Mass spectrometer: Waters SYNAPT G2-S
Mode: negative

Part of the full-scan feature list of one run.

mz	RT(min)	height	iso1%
332.921	13.22	9.9e1	-
120.056	13.24	2.1e2	-
333.136	13.24	1.3e2	-
813.367	13.24	1.2e2	-
452.922	13.24	7.9e1	-
837.588	13.26	1.2e2	-
157.051	13.29	1.1e2	-
191.946	13.31	2.4e2	-
440.890	13.31	2.3e2	-
118.966	13.31	1.9e2	-
342.939	13.31	1.5e2	-
166.923	13.31	1.0e2	-
344.153	13.33	1.4e2	-
184.885	13.34	1.5e2	-
429.034	13.36	1.3e2	-
214.860	13.41	2.1e2	-
499.177	13.41	2.1e2	-
114.934	13.41	1.9e2	-
412.982	13.42	2.3e2	-
144.923	13.42	2.2e2	-
215.002	13.42	1.5e2	-
337.041	13.46	2.3e2	-
157.931	13.46	1.1e2	-
534.806	13.49	1.9e2	-
204.980	13.49	1.7e2	-
472.834	13.49	1.3e2	-
288.883	13.51	2.4e2	-
278.856	13.51	2.3e2	-
182.898	13.51	1.7e2	-
438.957	13.51	1.7e2	-
631.186	13.51	1.4e2	-
420.788	13.51	1.3e2	-
166.000	13.51	1.1e2	-
492.774	13.51	1.0e2	-
174.935	13.53	2.2e2	-
320.035	13.53	2.1e2	-
218.869	13.53	1.8e2	-
296.847	13.53	1.5e2	-
338.844	13.53	9.7e1	-
557.908	13.53	8.8e1	-
